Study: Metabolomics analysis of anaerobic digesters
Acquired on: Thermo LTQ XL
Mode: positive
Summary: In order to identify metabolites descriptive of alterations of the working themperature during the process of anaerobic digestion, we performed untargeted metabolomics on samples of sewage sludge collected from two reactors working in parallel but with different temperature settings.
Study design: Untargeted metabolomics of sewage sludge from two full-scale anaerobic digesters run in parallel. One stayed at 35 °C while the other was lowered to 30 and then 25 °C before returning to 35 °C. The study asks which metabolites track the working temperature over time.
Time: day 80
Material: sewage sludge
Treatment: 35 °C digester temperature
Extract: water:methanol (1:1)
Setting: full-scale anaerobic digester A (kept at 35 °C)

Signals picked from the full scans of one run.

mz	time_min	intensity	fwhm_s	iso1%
114.091	8.15	1.6e4	11	-
326.065	8.15	1.2e4	24	-
81.044	8.15	8.1e3	24	-
295.165	8.16	1.8e4	16	-
446.290	8.16	1.1e4	4	-
293.127	8.16	8.1e3	17	-
109.075	8.18	2.5e4	6	-
288.117	8.18	1.5e4	14	-
199.180	8.18	1.3e4	17	-
424.327	8.18	7.6e3	4	-
64.015	8.21	3.0e5	13	-
455.752	8.21	2.3e4	10	62
419.724	8.21	1.2e4	17	-
445.287	8.22	5.3e4	10	56
409.259	8.22	2.1e4	26	74
370.998	8.22	2.0e4	15	-
100.112	8.22	1.1e4	19	-
202.180	8.24	3.9e4	13	-
120.966	8.24	2.8e4	15	-
453.846	8.24	2.1e4	7	-
237.123	8.24	1.7e4	5	-
325.072	8.24	1.5e4	15	-
166.114	8.24	1.1e4	7	-
468.304	8.24	1.0e4	8	-
146.099	8.24	9.6e3	32	-
614.428	8.24	7.7e3	10	-
350.068	8.25	6.2e4	26	14
114.091	8.25	1.9e4	9	-
111.091	8.25	1.2e4	8	-
286.123	8.25	1.1e4	4	-
95.060	8.25	9.8e3	38	-
98.975	8.25	8.8e3	8	-
461.344	8.25	7.8e3	5	-
80.993	8.25	7.8e3	4	-
82.970	8.25	7.5e3	31	-
287.116	8.27	1.3e5	50	-
107.055	8.27	1.1e4	9	-
334.045	8.27	9.9e3	20	-
441.307	8.27	9.2e3	14	-
355.024	8.27	9.0e3	24	-
60.057	8.27	8.8e3	5	-
237.123	8.28	2.1e4	5	-
372.347	8.28	1.0e4	10	-
249.126	8.28	8.9e3	10	-
165.113	8.30	3.4e5	48	-
165.109	8.30	2.2e5	6	-
166.106	8.30	1.3e5	53	-
118.086	8.30	6.0e4	27	-
178.122	8.30	1.8e4	20	-
164.119	8.30	1.3e4	22	-
273.030	8.30	9.2e3	22	-
431.272	8.31	2.6e4	20	-
477.765	8.31	2.0e4	14	66
330.238	8.31	1.7e4	15	-
488.231	8.31	1.4e4	10	-
411.321	8.31	9.8e3	13	-
494.324	8.31	8.3e3	6	-
243.287	8.31	8.0e3	16	-
333.042	8.33	1.2e5	24	-
467.301	8.33	4.9e4	13	47
346.233	8.33	1.3e4	21	-
463.750	8.33	1.3e4	9	-
335.038	8.33	1.2e4	22	-
288.119	8.33	1.1e4	12	-
297.990	8.33	1.0e4	5	-
422.267	8.34	1.2e4	13	-
500.830	8.34	1.0e4	4	-
165.109	8.36	2.1e5	12	5
268.102	8.36	1.9e4	29	-
164.121	8.36	1.1e4	10	-
212.086	8.36	1.1e4	46	-
164.079	8.36	1.1e4	10	-
167.963	8.36	1.0e4	45	-
178.125	8.37	2.2e4	19	-
330.263	8.37	1.6e4	13	-
350.207	8.37	7.7e3	7	-
453.285	8.39	2.5e4	13	63
332.218	8.39	2.4e4	12	-
441.737	8.39	1.5e4	7	-
254.157	8.39	1.0e4	13	-
370.331	8.39	8.0e3	15	-
239.138	8.39	7.9e3	4	-
205.097	8.40	2.3e4	10	-
458.347	8.40	1.5e4	49	-
126.127	8.40	1.1e4	11	-
345.169	8.40	7.6e3	6	-
140.001	8.42	1.2e5	32	-
166.112	8.42	1.4e4	17	-
97.076	8.42	9.9e3	29	-
64.015	8.43	3.4e5	5	-
489.313	8.43	5.3e4	15	61
109.076	8.43	2.0e4	10	-
431.774	8.43	1.7e4	12	-
266.156	8.43	1.6e4	21	-
146.099	8.43	9.6e3	11	-
466.295	8.43	7.8e3	6	-
231.170	8.45	1.6e5	13	9
499.777	8.45	2.5e4	15	74
268.103	8.45	1.8e4	14	-
164.079	8.45	1.2e4	17	-
242.087	8.45	1.2e4	26	-
222.005	8.45	8.5e3	10	-
164.107	8.46	5.9e4	11	-
146.094	8.48	1.6e4	15	-
364.091	8.48	1.5e4	23	-
522.292	8.48	1.3e4	17	-
60.044	8.49	3.6e5	19	-
64.015	8.49	3.2e5	4	-
249.126	8.49	1.2e4	10	-
235.074	8.51	4.4e4	63	-
475.298	8.51	2.1e4	19	-
336.191	8.51	1.1e4	15	-
192.141	8.52	4.6e4	25	13
521.791	8.52	2.2e4	13	-
104.992	8.52	1.8e4	33	-
485.762	8.52	1.3e4	13	-
578.400	8.52	8.7e3	10	-
208.990	8.54	9.6e3	15	-
549.378	8.54	8.5e3	7	-
56.049	8.54	7.7e3	7	-
166.086	8.55	1.5e5	11	8
511.326	8.57	4.6e4	13	58
475.800	8.57	1.4e4	16	-
348.289	8.57	8.0e3	7	-
200.023	8.58	3.6e5	27	-
325.072	8.58	2.0e4	16	-
107.055	8.58	9.8e3	35	-
199.180	8.58	9.6e3	42	-
164.107	8.61	5.9e4	14	-
286.119	8.61	5.3e4	4	-
286.107	8.61	3.7e4	9	-
143.048	8.61	1.9e4	19	-
286.098	8.61	1.4e4	8	-
508.276	8.61	1.2e4	11	-
286.107	8.63	2.3e4	31	-
163.968	8.63	2.2e4	47	-
330.042	8.63	2.0e4	19	-
229.154	8.63	9.5e3	17	-
533.339	8.64	4.1e4	13	50
554.269	8.64	1.3e4	12	-
243.287	8.64	1.1e4	35	-
488.306	8.64	1.0e4	20	-
73.076	8.64	7.8e3	18	-
140.001	8.66	1.3e5	13	-
81.987	8.66	2.8e4	13	-
497.310	8.66	2.2e4	16	-
114.091	8.66	1.6e4	23	-
158.153	8.66	1.2e4	10	-
303.031	8.66	1.1e4	20	-
60.057	8.66	8.6e3	12	-
126.021	8.67	6.0e4	23	-
325.072	8.67	1.9e4	14	-
507.776	8.67	1.2e4	20	-
544.306	8.67	1.2e4	23	-
309.098	8.67	1.1e4	31	-
529.789	8.67	1.1e4	25	-
206.991	8.69	1.0e4	56	-
286.128	8.69	9.8e3	9	-
316.223	8.70	2.6e4	13	-
565.817	8.70	1.8e4	17	84
123.089	8.70	1.3e4	8	-
289.112	8.70	1.2e4	45	-
98.975	8.70	9.2e3	5	-
555.854	8.72	1.9e4	14	-
543.804	8.72	1.7e4	19	-
511.328	8.72	1.1e4	6	-
60.044	8.73	3.2e5	5	-
286.108	8.73	2.8e4	6	-
318.202	8.73	1.7e4	15	-
112.895	8.73	1.3e4	13	-
382.028	8.73	9.5e3	19	-
256.964	8.73	7.7e3	23	-
497.813	8.75	1.2e4	22	-
81.044	8.75	8.4e3	9	-
130.097	8.75	8.2e3	14	-
155.087	8.75	7.6e3	15	-
555.352	8.76	2.8e4	14	-
587.830	8.76	1.9e4	9	-
288.117	8.76	1.8e4	8	-
81.987	8.78	2.4e4	15	-
153.032	8.78	2.4e4	22	-
576.282	8.78	1.3e4	12	-
519.825	8.79	8.9e3	15	-
286.107	8.81	2.6e4	33	-
288.191	8.81	9.1e3	7	-
151.096	8.82	8.3e3	35	-
217.154	8.84	4.9e4	8	-
577.365	8.84	3.8e4	7	37
86.096	8.84	3.6e4	18	-
302.207	8.84	2.4e4	39	-
588.332	8.84	1.2e4	15	-
566.320	8.84	1.2e4	6	-
273.030	8.84	7.6e3	7	-
60.044	8.85	3.1e5	9	-
165.109	8.85	9.5e4	16	-
104.992	8.85	2.6e4	11	-
519.324	8.85	2.3e4	20	-
359.228	8.85	1.3e4	51	-
541.336	8.87	2.4e4	12	-
286.120	8.87	2.2e4	15	-
165.965	8.87	1.2e4	53	-
370.295	8.87	7.7e3	15	-
164.118	8.88	1.3e4	13	-
129.102	8.88	8.1e3	26	-
373.244	8.91	1.5e4	15	-
237.123	8.91	1.3e4	12	-
268.099	8.91	1.1e4	9	-
541.838	8.91	1.0e4	8	-
117.113	8.93	3.0e4	8	-
609.844	8.93	1.6e4	13	-
348.053	8.93	7.5e3	7	-
60.044	8.94	3.2e5	7	-
126.022	8.94	1.8e4	8	-
563.350	8.94	1.6e4	16	-
256.973	8.94	9.6e3	9	-
150.094	8.94	9.2e3	12	-
208.990	8.94	8.6e3	20	-
599.378	8.96	2.3e4	11	-
419.277	8.96	1.3e4	38	-
279.159	8.99	1.6e4	29	-
610.345	8.99	1.3e4	11	-
98.975	8.99	1.1e4	28	-
167.964	8.99	8.7e3	24	-
140.001	9.00	1.5e5	21	-
114.091	9.00	1.4e4	83	-
165.109	9.02	6.6e4	4	-
164.106	9.02	2.8e4	9	-
286.105	9.02	2.1e4	6	-
155.087	9.02	1.2e4	32	-
183.047	9.02	9.0e3	14	-
139.050	9.02	8.8e3	16	-
403.255	9.02	7.8e3	4	-
60.044	9.03	3.2e5	12	-
164.106	9.03	2.8e4	18	-
158.012	9.03	2.5e4	65	-
599.880	9.03	1.6e4	17	-
621.894	9.03	1.5e4	13	-
585.363	9.03	1.3e4	13	79
241.049	9.03	1.1e4	21	-
158.986	9.03	9.0e3	7	-
288.191	9.05	1.6e4	22	-
620.308	9.05	9.9e3	15	-
242.087	9.05	8.3e3	13	-
233.149	9.06	5.7e4	10	11
642.322	9.06	9.3e3	8	71
631.857	9.08	1.6e4	22	82
595.828	9.08	1.0e4	17	-
83.060	9.08	9.4e3	32	-
195.043	9.08	9.3e3	31	-
80.993	9.08	8.9e3	6	-
634.335	9.08	8.8e3	7	-
165.109	9.09	6.4e4	7	-
104.992	9.09	3.0e4	21	-
621.392	9.09	2.2e4	10	39
204.994	9.09	1.9e4	49	-
297.991	9.09	1.8e4	38	-
573.814	9.09	1.1e4	15	-
268.096	9.11	3.1e4	8	-
325.072	9.11	3.1e4	18	-
178.125	9.11	2.7e4	26	-
262.981	9.11	1.2e4	47	-
81.044	9.11	1.1e4	16	-
206.046	9.11	1.0e4	17	-
643.406	9.12	1.6e4	18	-
256.964	9.12	1.3e4	46	-
60.057	9.14	1.1e4	25	-
182.081	9.15	3.5e4	11	-
162.148	9.15	1.7e4	13	-
288.116	9.15	1.4e4	14	-
348.053	9.17	1.3e4	37	-
179.035	9.17	1.2e4	8	-
117.113	9.18	6.1e4	27	-
319.136	9.18	2.2e4	15	-
309.099	9.18	1.9e4	26	-
275.110	9.18	1.5e4	10	-
204.016	9.18	1.4e4	30	-
643.907	9.18	1.2e4	23	-
256.939	9.18	1.0e4	19	-
675.883	9.18	9.9e3	19	-
291.083	9.18	9.2e3	5	-
617.841	9.18	8.6e3	20	-
153.089	9.20	3.7e4	23	-
607.377	9.20	1.1e4	18	-
158.984	9.20	1.0e4	22	-
346.163	9.20	9.0e3	13	-
104.992	9.21	3.7e4	29	-
150.058	9.21	2.2e4	16	-
286.098	9.21	8.3e3	7	-
140.001	9.23	2.0e5	45	-
523.301	9.23	1.2e4	46	-
290.170	9.23	1.1e4	12	-
269.101	9.23	9.6e3	20	-
60.044	9.24	3.1e5	9	-
203.139	9.24	6.9e4	10	-
455.347	9.24	1.8e4	20	-
335.110	9.24	1.5e4	12	-
165.109	9.26	5.6e4	5	-
112.895	9.26	1.6e4	4	-
254.157	9.26	8.5e3	21	-
406.202	9.26	8.3e3	5	-
268.103	9.27	2.3e4	48	-
59.066	9.27	1.0e4	20	-
164.116	9.27	9.9e3	25	-
105.042	9.29	1.7e4	21	-
74.096	9.30	1.2e5	59	-
81.987	9.30	3.7e4	43	-
639.854	9.30	1.3e4	15	-
83.060	9.30	7.9e3	9	-
218.033	9.33	3.4e4	51	-
676.384	9.33	1.7e4	11	-
316.985	9.33	1.5e4	24	-
217.004	9.33	1.3e4	22	-
246.144	9.33	1.0e4	16	-
81.044	9.33	9.9e3	19	-
325.072	9.35	3.6e4	17	-
398.002	9.35	9.4e3	52	-
165.109	9.36	9.1e4	7	-
170.128	9.36	8.8e4	19	-
164.106	9.36	2.6e4	5	-
324.992	9.36	1.8e4	13	-
382.028	9.36	1.3e4	22	-
218.943	9.36	1.1e4	24	-
666.424	9.36	1.1e4	5	-
77.071	9.36	1.0e4	14	-
136.940	9.38	1.7e5	42	-
181.028	9.38	1.5e5	89	7
287.036	9.38	8.0e4	13	-
179.048	9.38	7.6e4	15	-
326.067	9.38	3.9e4	24	-
180.978	9.38	3.7e4	64	-
379.136	9.38	1.6e4	18	-
363.162	9.38	1.5e4	14	-
665.419	9.38	1.5e4	23	93
304.063	9.39	2.7e4	14	-
330.042	9.39	2.5e4	19	-
138.938	9.39	1.9e4	6	-
223.074	9.39	1.8e4	13	-
479.276	9.39	1.8e4	27	-
686.348	9.39	1.4e4	5	-
270.094	9.39	1.3e4	7	-
286.100	9.39	1.1e4	13	-
60.349	9.39	9.2e3	66	-
200.027	9.39	8.8e3	8	-
131.162	9.41	1.4e4	6	-
105.042	9.41	1.3e4	48	-
146.165	9.41	1.2e4	13	-
391.284	9.41	1.1e4	9	-
411.321	9.42	1.2e4	22	-
315.031	9.42	1.0e4	22	-
406.202	9.42	9.2e3	11	-
86.096	9.42	8.7e3	7	-
286.106	9.44	3.6e4	43	-
345.170	9.44	1.6e4	31	-
96.921	9.44	1.4e4	62	-
199.180	9.44	8.7e3	28	-
200.018	9.44	7.8e3	8	-
219.133	9.45	3.1e4	16	-
661.866	9.45	1.1e4	17	-
673.417	9.45	8.9e3	7	-
192.141	9.47	8.2e4	65	-
164.106	9.47	4.4e4	5	-
256.973	9.47	2.5e4	13	-
278.955	9.47	2.2e4	36	-
112.895	9.47	2.1e4	21	-
687.433	9.47	1.2e4	17	81
346.051	9.47	1.1e4	27	-
124.086	9.47	1.0e4	37	-
354.941	9.47	9.4e3	35	-
198.950	9.47	8.2e3	16	-
451.214	9.47	8.1e3	4	-
196.952	9.48	8.3e4	53	-
294.929	9.48	1.6e4	10	-
423.162	9.48	1.5e4	11	-
286.096	9.48	1.2e4	31	-
338.967	9.48	9.6e3	31	-
123.091	9.50	2.0e5	35	-
326.065	9.50	3.1e4	27	-
199.038	9.50	3.0e4	40	-
164.116	9.50	1.4e4	7	-
629.389	9.50	1.2e4	29	-
320.181	9.50	9.4e3	9	-
407.189	9.50	9.3e3	13	-
220.075	9.50	8.8e3	15	-
435.250	9.51	1.6e4	8	-
189.123	9.51	1.3e4	17	-
214.083	9.51	9.9e3	28	-
193.142	9.51	8.6e3	26	-
697.896	9.53	1.4e4	12	-
364.284	9.54	1.5e4	11	-
114.892	9.54	7.6e3	19	-
60.044	9.56	3.6e5	6	-
120.966	9.56	9.0e4	51	-
164.114	9.56	3.9e4	4	-
146.094	9.56	1.4e4	4	-
290.171	9.56	1.0e4	11	-
158.996	9.57	7.2e4	39	-
164.106	9.57	3.6e4	10	-
430.302	9.57	1.5e4	11	-
274.176	9.57	1.4e4	14	-
286.129	9.57	1.4e4	13	-
